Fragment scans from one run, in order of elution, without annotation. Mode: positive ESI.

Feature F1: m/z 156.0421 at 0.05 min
#|m/z|Relative intensity
1|72.9378|34
2|74.0972|16
3|90.9482|17
4|108.9586|3
5|113.9640|58
6|114.9650|4
7|115.9642|6
8|130.0633|11
9|131.9744|36
10|156.0421|100

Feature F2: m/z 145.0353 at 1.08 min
#|m/z|Relative intensity
1|56.9656|5
2|72.0816|3
3|84.9602|12
4|97.0081|8
5|118.0654|9
6|122.0194|100
7|145.0353|4

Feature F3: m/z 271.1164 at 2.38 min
#|m/z|Relative intensity
1|60.9730|5
2|70.0658|8
3|72.0814|7
4|84.0813|9
5|86.0968|11
6|87.9920|5
7|111.9388|5
8|156.8314|7
9|271.1166|100

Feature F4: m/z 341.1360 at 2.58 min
#|m/z|Relative intensity
1|62.9972|6
2|70.0659|13
3|84.0815|17
4|86.0970|20
5|110.0715|9
6|113.0969|7
7|325.7315|8
8|341.1348|100

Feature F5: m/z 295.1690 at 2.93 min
#|m/z|Relative intensity
1|195.1165|6
2|207.1167|13
3|219.1168|7
4|221.1319|7
5|234.1398|7
6|237.0891|6
7|249.1637|100
8|250.1676|11
9|267.1381|8
10|295.1717|72

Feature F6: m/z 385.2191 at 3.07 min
#|m/z|Relative intensity
1|70.0660|6
2|84.0816|6
3|86.0971|12
4|91.8970|6
5|110.0717|10
6|183.0630|6
7|226.1432|6
8|385.2207|100

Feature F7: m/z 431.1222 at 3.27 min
#|m/z|Relative intensity
1|70.0658|4
2|86.0970|10
3|224.0658|100
4|225.0699|4
5|349.1487|17
6|389.2300|4
7|431.1198|4

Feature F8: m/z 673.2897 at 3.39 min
#|m/z|Relative intensity
1|180.1026|3
2|285.1598|3
3|343.1649|39
4|344.1727|100
5|345.1771|10
6|469.2584|4
7|548.2023|3
8|673.2917|7

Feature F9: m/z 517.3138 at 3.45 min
#|m/z|Relative intensity
1|61.0420|5
2|86.0969|11
3|379.7040|5
4|517.3177|100

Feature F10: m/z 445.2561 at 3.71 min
#|m/z|Relative intensity
1|81.0704|16
2|86.0967|10
3|93.0702|8
4|95.0861|12
5|107.0860|13
6|109.1015|12
7|121.1014|10
8|209.1338|9
9|427.2856|13
10|445.2522|100

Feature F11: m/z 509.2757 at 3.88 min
#|m/z|Relative intensity
1|144.0807|30
2|168.1019|13
3|180.1018|100
4|181.1048|5
5|217.0972|11
6|293.1853|7
7|305.1858|6

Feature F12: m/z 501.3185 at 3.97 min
#|m/z|Relative intensity
1|53.9904|3
2|59.9739|3
3|84.9302|3
4|105.9751|4
5|311.1637|4
6|330.7851|3
7|501.3251|100

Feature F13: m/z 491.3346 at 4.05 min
#|m/z|Relative intensity
1|64.9392|6
2|107.0869|6
3|119.0863|7
4|155.8508|5
5|181.1214|5
6|491.3355|100

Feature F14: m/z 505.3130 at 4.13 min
#|m/z|Relative intensity
1|86.0967|7
2|249.9157|6
3|327.8993|6
4|334.7794|6
5|373.9064|6
6|443.3128|9
7|463.2454|7
8|487.2971|8
9|505.3141|100

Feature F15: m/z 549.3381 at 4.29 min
#|m/z|Relative intensity
1|285.1588|3
2|299.1756|42
3|300.1828|100
4|301.1874|8
5|424.2592|8
6|425.2658|9
7|549.3403|43

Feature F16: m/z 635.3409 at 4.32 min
#|m/z|Relative intensity
1|140.0681|30
2|148.0733|16
3|202.0834|37
4|204.0630|8
5|206.0795|9
6|241.9204|10
7|327.1669|14
8|331.1623|100
9|332.1664|15
10|558.4715|9

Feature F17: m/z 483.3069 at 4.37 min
#|m/z|Relative intensity
1|69.9078|32
2|75.0268|97
3|106.9218|34
4|359.1594|100
5|400.0005|39
6|459.7568|40

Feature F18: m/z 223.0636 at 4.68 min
#|m/z|Relative intensity
1|56.9656|28
2|81.0703|22
3|95.0860|28
4|170.0665|21
5|178.1232|20
6|181.1010|33
7|195.1168|19
8|208.1245|25
9|215.1202|22
10|223.0638|100

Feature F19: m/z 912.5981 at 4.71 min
#|m/z|Relative intensity
1|138.9127|6
2|260.0468|6
3|308.9385|6
4|334.0322|6
5|431.2766|74
6|432.2807|19
7|502.2961|11
8|503.2989|10
9|504.3109|100
10|505.3132|18

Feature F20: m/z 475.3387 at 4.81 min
#|m/z|Relative intensity
1|95.0859|6
2|100.0761|7
3|107.0860|6
4|109.1014|6
5|119.0858|4
6|121.1012|5
7|145.1015|4
8|147.1167|5
9|159.1168|4
10|475.3399|100

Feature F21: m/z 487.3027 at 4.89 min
#|m/z|Relative intensity
1|80.9488|45
2|81.0704|42
3|95.0859|51
4|107.0859|50
5|109.1016|54
6|121.1015|44
7|463.2423|38
8|464.2446|50
9|469.2931|100
10|482.2497|49

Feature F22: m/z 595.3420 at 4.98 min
#|m/z|Relative intensity
1|85.8930|3
2|86.0963|4
3|135.9907|4
4|159.0911|7
5|180.1020|100
6|188.0699|22
7|205.0967|12
8|303.1719|6
9|508.2986|5
10|564.7011|5

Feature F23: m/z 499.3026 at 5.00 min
#|m/z|Relative intensity
1|74.0608|5
2|110.1193|5
3|362.0099|6
4|481.2961|11
5|499.2983|100

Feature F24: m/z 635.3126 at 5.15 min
#|m/z|Relative intensity
1|224.0591|20
2|242.0692|11
3|331.1359|12
4|343.1415|5
5|349.1432|100
6|350.1466|7
7|367.1537|45
8|385.1433|5
9|456.2141|9
10|510.2254|15

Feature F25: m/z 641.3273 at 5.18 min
#|m/z|Relative intensity
1|180.1018|3
2|212.0658|36
3|224.0656|100
4|225.0693|5
5|315.1676|20
6|337.1496|68
7|338.1521|5
8|349.1482|12
9|641.3265|3

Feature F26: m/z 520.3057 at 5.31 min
#|m/z|Relative intensity
1|331.0853|4
2|502.3580|7
3|520.3062|100

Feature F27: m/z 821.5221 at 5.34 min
#|m/z|Relative intensity
1|160.8968|8
2|265.9484|7
3|403.1092|8
4|429.2307|12
5|447.2410|100
6|448.2451|23
7|463.9603|8
8|483.1015|7
9|524.5257|8
10|728.6782|7

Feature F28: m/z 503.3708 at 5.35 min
#|m/z|Relative intensity
1|81.0704|10
2|95.0860|10
3|121.1016|8
4|444.2761|7
5|503.3697|100

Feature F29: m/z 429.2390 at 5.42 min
#|m/z|Relative intensity
1|81.0705|24
2|95.0858|30
3|107.0859|30
4|121.1013|31
5|135.1168|26
6|147.1167|27
7|159.1169|26
8|161.1324|35
9|285.2213|27
10|429.2371|100

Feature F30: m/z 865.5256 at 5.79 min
#|m/z|Relative intensity
1|80.9484|100
2|82.9454|25
3|290.0323|4
4|435.2491|5
5|437.2656|15
6|473.2397|28
7|473.3244|7
8|474.2394|6
9|475.2404|7
10|615.0289|5

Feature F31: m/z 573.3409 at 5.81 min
#|m/z|Relative intensity
1|146.0577|14
2|148.0731|22
3|202.0837|100
4|315.1680|60
5|327.1673|31
6|328.1709|9
7|376.1225|7
8|389.2165|8

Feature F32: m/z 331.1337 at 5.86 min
#|m/z|Relative intensity
1|57.9145|4
2|184.0440|4
3|203.1076|7
4|267.1748|8
5|285.1839|6
6|331.1339|100

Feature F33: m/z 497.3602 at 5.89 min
#|m/z|Relative intensity
1|86.8925|5
2|133.1765|5
3|235.2311|5
4|329.2452|18
5|406.1887|6
6|418.5044|6
7|456.5058|6
8|497.3648|100

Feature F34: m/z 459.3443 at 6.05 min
#|m/z|Relative intensity
1|81.0705|8
2|95.0862|6
3|105.0702|5
4|149.0959|6
5|165.0913|4
6|187.1122|6
7|253.1573|4
8|301.1770|4
9|348.3731|4
10|459.3455|100

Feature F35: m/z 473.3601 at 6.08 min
#|m/z|Relative intensity
1|95.0857|32
2|109.1012|36
3|149.0961|35
4|191.1805|31
5|211.1002|28
6|234.1436|27
7|258.9311|30
8|411.3224|48
9|455.3102|100

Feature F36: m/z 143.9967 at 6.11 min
#|m/z|Relative intensity
1|56.9656|10
2|62.9298|6
3|79.0185|55
4|84.9603|100
5|88.0237|40
6|102.9705|21
7|120.9809|11
8|121.9664|38
9|122.0194|67
10|134.0124|7

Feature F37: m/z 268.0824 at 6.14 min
#|m/z|Relative intensity
1|117.9888|5
2|211.0108|5
3|212.0196|19
4|220.0802|5
5|235.1035|5
6|268.0822|100

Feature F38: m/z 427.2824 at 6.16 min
#|m/z|Relative intensity
1|69.0704|4
2|81.0705|5
3|95.0860|5
4|100.0758|7
5|121.1008|4
6|149.0955|8
7|159.1168|4
8|175.1485|5
9|409.3100|5
10|427.2801|100

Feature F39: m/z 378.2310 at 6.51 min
#|m/z|Relative intensity
1|319.1941|33
2|320.1967|4
3|337.2047|100
4|338.2085|8
5|355.2155|81
6|356.2205|8
7|378.2303|6

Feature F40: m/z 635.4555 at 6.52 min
#|m/z|Relative intensity
1|243.0902|4
2|319.1940|28
3|337.2047|93
4|338.2069|9
5|355.2153|100
6|356.2181|8
7|378.2325|6

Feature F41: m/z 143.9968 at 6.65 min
#|m/z|Relative intensity
1|56.9655|17
2|62.9298|14
3|79.0185|99
4|84.9603|100
5|88.0237|76
6|102.9705|26
7|120.9650|9
8|120.9810|13
9|121.9663|81
10|122.0194|39

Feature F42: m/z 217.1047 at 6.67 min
#|m/z|Relative intensity
1|66.8838|4
2|80.9485|6
3|109.1015|6
4|121.1014|10
5|135.1171|8
6|157.0255|14
7|161.1329|10
8|217.1044|100

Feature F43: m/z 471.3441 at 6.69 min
#|m/z|Relative intensity
1|83.1106|5
2|145.8915|5
3|178.9145|5
4|212.8901|5
5|426.2595|6
6|429.2970|38
7|430.3022|43
8|431.3036|6
9|471.3463|100

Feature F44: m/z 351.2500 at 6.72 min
#|m/z|Relative intensity
1|61.0662|4
2|93.0705|5
3|145.8746|5
4|255.0670|14
5|349.1456|14
6|351.2504|100

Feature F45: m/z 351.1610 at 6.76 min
#|m/z|Relative intensity
1|51.0756|5
2|113.8695|7
3|241.7731|8
4|331.9510|8
5|349.1466|12
6|351.1625|100

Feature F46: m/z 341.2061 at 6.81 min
#|m/z|Relative intensity
1|69.0705|4
2|81.0704|7
3|83.0861|4
4|95.0858|5
5|152.1232|3
6|191.1070|4
7|213.1642|4
8|231.1378|4
9|323.2741|10
10|341.2063|100

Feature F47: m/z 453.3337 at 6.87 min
#|m/z|Relative intensity
1|59.9651|6
2|99.9796|6
3|123.1162|6
4|130.0158|6
5|304.2932|8
6|341.0551|7
7|396.1965|6
8|431.2468|23
9|449.2577|23
10|453.3395|100

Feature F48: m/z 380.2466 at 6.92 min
#|m/z|Relative intensity
1|80.9483|11
2|321.2099|35
3|322.2132|6
4|339.2204|100
5|339.2617|5
6|340.2249|10
7|357.2311|61
8|358.2359|8
9|375.1902|5
10|375.2430|8

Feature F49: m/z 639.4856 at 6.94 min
#|m/z|Relative intensity
1|321.2094|30
2|339.2202|100
3|340.2246|8
4|357.2310|75
5|358.2346|6
6|375.2412|11
7|380.2461|4
8|639.4878|8

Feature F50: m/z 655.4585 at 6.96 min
#|m/z|Relative intensity
1|309.3117|8
2|335.1663|16
3|336.1831|8
4|337.1822|100
5|338.1861|12
6|345.9328|7
7|355.1926|92
8|356.2012|7

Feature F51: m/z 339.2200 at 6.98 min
#|m/z|Relative intensity
1|56.9656|4
2|75.9871|2
3|207.0119|3
4|301.2384|3
5|305.8901|3
6|321.2099|32
7|339.2207|100

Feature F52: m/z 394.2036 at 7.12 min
#|m/z|Relative intensity
1|57.0020|3
2|64.9111|3
3|165.0368|4
4|241.2186|3
5|351.1615|15
6|353.1764|24
7|369.1700|9
8|371.1879|100
9|372.1886|10
10|394.2029|7

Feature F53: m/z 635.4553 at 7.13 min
#|m/z|Relative intensity
1|337.2041|36
2|338.2083|3
3|355.2153|100
4|356.2182|10
5|373.2260|21
6|378.2313|5
7|635.4559|10

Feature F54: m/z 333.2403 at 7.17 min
#|m/z|Relative intensity
1|91.0548|17
2|119.0856|13
3|121.9696|5
4|164.1599|6
5|180.1149|6
6|187.2343|7
7|240.2673|11
8|286.1330|6
9|321.3299|6
10|333.2400|100

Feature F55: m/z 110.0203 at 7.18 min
#|m/z|Relative intensity
1|67.0550|12
2|69.0706|8
3|72.9379|5
4|77.9993|5
5|81.0706|3
6|86.0070|4
7|87.0046|100
8|88.0048|14
9|96.0098|15
10|97.0100|14

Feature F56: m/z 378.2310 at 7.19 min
#|m/z|Relative intensity
1|66.0711|4
2|184.8141|4
3|199.8953|5
4|201.8746|4
5|268.7369|4
6|337.2050|29
7|355.2157|100
8|356.2176|6
9|373.2241|21
10|378.2302|7

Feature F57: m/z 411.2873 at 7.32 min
#|m/z|Relative intensity
1|63.9175|5
2|107.0863|6
3|144.9727|5
4|259.1666|16
5|327.2300|18
6|355.1563|5
7|411.2837|100

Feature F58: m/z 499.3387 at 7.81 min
#|m/z|Relative intensity
1|80.9484|100
2|204.1831|6
3|249.1715|7
4|361.2552|6
5|499.3378|69

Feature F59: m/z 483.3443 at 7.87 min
#|m/z|Relative intensity
1|52.0066|3
2|65.0097|4
3|69.0330|4
4|75.9906|4
5|267.0696|6
6|383.2908|65
7|383.3300|7
8|384.2916|8
9|483.3377|100

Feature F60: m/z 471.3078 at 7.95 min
#|m/z|Relative intensity
1|69.8895|4
2|80.9484|15
3|335.8889|6
4|471.3070|100

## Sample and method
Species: Rattus norvegicus
Instrument: Q Exactive
Sample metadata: strain: Sprague Dawley; extract: methanol-water methanol-water (1:1); time: time point 2; material: feces; latitude and longitude as deposited: 42.06 N, 87.67 W; treatment: control diet; method: C18 reverse phase, positive mode, Q Exactive
Dataset: ONR Primary - Stool and Plasma
Repository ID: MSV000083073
